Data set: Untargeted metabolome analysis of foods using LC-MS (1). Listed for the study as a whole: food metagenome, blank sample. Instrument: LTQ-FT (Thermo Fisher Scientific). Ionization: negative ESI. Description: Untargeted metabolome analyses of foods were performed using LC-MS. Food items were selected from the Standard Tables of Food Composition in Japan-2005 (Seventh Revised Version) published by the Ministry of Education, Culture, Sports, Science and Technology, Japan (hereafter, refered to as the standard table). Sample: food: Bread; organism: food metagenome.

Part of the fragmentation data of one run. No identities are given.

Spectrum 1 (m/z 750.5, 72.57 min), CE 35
m/z = 692.5 691.7 690.8
int = 1000 512 118

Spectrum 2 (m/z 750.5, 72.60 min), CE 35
m/z = 690.6 689.8
int = 1000 692

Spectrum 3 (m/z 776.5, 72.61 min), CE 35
m/z = 716.5
int = 1000

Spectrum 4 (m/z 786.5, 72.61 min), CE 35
m/z = 700.5 699.5 419.4 417.3 283.3
int = 477 1000 138 58 48

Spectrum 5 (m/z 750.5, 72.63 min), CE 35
m/z = 692.5 691.7 690.4
int = 1000 292 57

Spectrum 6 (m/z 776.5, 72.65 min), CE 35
m/z = 716.5
int = 1000

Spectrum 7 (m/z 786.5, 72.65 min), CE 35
m/z = 700.5 699.4 419.3 417.2 283.3
int = 607 1000 149 57 74

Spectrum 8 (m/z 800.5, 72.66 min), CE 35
m/z = 782.2 740.4 638.4 620.4 518.4 488.3 476.4 279.4
int = 76 1000 220 59 60 41 710 250

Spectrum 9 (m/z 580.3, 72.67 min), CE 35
m/z = 521.4 520.4
int = 424 1000

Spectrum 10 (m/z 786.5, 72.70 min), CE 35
m/z = 700.5 699.4 420.3 419.3 417.2 283.3
int = 752 1000 51 159 56 67

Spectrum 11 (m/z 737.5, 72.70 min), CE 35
m/z = 687.6
int = 1000

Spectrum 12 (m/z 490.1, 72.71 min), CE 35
m/z = 454.2
int = 1000

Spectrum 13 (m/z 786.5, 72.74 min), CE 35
m/z = 699.4 437.4 419.3 417.4 283.3
int = 1000 44 161 60 61

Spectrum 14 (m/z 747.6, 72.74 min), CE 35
m/z = 689.6 688.7
int = 1000 401

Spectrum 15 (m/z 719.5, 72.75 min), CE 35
m/z = 659.6
int = 1000

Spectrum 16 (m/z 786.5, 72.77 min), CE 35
m/z = 699.4 419.3 417.2 283.4
int = 1000 126 49 57

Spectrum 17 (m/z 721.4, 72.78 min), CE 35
m/z = 675.2 661.6 660.6 659.8 397.2
int = 1000 197 650 58 141

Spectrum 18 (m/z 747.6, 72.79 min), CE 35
m/z = 689.6 688.9 687.5
int = 1000 125 49

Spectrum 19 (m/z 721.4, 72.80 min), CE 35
m/z = 676.3 675.2 662.7 661.6 397.2
int = 369 1000 89 740 65

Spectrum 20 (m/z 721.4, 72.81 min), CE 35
m/z = 675.3 661.6 660.6 660.0 397.3
int = 1000 108 354 50 101

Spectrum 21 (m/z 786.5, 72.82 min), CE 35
m/z = 699.4 437.3 419.3 417.3 283.3
int = 1000 48 121 60 56

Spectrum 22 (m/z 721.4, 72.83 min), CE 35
m/z = 676.3 675.2 662.6 661.5 397.2
int = 157 1000 56 461 82

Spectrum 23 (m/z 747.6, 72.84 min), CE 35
m/z = 689.6 688.9
int = 1000 131

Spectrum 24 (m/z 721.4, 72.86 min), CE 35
m/z = 675.3 674.7 661.6 660.5 397.2
int = 1000 124 70 257 130

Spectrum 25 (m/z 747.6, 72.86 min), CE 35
m/z = 688.6 687.7
int = 1000 404

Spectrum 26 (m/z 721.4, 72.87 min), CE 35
m/z = 676.3 675.2 661.6 397.3
int = 86 1000 349 126

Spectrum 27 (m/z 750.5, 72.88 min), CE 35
m/z = 691.5 690.7
int = 1000 183

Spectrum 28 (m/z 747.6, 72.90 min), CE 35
m/z = 687.6
int = 1000

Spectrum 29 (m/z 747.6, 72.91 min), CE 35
m/z = 688.6 687.8 497.3
int = 1000 269 45

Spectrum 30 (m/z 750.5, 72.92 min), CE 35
m/z = 691.5 690.6
int = 1000 164

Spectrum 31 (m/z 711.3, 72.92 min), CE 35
m/z = 675.1 459.2 458.3 415.3 397.1 305.2 235.1
int = 406 42 46 301 1000 56 44

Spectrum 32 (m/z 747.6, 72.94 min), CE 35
m/z = 687.6
int = 1000

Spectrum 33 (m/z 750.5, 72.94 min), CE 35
m/z = 690.5 689.7
int = 1000 720

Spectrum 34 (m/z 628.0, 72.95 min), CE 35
m/z = 377.0
int = 1000

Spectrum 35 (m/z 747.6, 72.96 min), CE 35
m/z = 688.6 687.9 497.4 496.2
int = 1000 147 119 45

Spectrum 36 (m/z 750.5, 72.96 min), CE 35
m/z = 691.4 690.4
int = 1000 106

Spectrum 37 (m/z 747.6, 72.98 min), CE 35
m/z = 687.6
int = 1000

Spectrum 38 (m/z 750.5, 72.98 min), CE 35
m/z = 690.5 689.8 689.0
int = 1000 695 66

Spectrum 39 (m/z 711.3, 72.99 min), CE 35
m/z = 675.1 415.3 397.2 235.1
int = 324 314 1000 62

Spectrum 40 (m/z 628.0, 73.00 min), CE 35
m/z = 377.0
int = 1000

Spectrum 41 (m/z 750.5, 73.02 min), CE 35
m/z = 690.5 689.8
int = 1000 537

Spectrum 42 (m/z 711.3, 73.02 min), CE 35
m/z = 675.1 660.5 458.3 415.3 397.2 305.1 235.1
int = 386 71 88 379 1000 42 46

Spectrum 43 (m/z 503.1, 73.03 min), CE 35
m/z = 251.1
int = 1000

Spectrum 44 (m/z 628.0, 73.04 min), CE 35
m/z = 377.0
int = 1000

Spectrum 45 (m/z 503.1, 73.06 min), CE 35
m/z = 251.2
int = 1000

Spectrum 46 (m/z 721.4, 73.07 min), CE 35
m/z = 677.3 676.2 662.6 661.7 471.3 399.2 398.2 397.2
int = 789 1000 580 92 62 41 55 60

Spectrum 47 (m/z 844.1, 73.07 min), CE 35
m/z = 593.1
int = 1000

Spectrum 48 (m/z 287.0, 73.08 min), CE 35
m/z = 251.2
int = 1000

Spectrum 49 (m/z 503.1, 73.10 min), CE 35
m/z = 251.1
int = 1000

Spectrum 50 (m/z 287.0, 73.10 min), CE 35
m/z = 251.1
int = 1000

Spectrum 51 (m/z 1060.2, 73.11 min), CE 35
m/z = 809.2
int = 1000

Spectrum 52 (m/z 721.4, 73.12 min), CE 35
m/z = 705.7 677.3 676.4 675.5 663.6 662.6 470.5 399.1 398.3
int = 42 1000 601 118 43 690 74 79 84

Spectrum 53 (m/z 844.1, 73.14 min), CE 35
m/z = 593.1
int = 1000

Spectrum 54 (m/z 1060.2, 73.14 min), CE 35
m/z = 809.2
int = 1000

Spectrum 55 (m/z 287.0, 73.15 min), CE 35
m/z = 251.1
int = 1000

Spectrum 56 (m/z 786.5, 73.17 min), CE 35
m/z = 699.4 419.3 417.2 283.4
int = 1000 137 62 52

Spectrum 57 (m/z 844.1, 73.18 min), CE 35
m/z = 593.1
int = 1000

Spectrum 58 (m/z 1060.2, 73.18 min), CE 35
m/z = 809.2
int = 1000

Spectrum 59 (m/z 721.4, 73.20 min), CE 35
m/z = 675.2 661.6 660.6 659.8 397.3
int = 1000 96 294 50 84

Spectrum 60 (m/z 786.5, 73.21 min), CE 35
m/z = 699.5 419.4 417.3 283.4
int = 1000 110 52 51
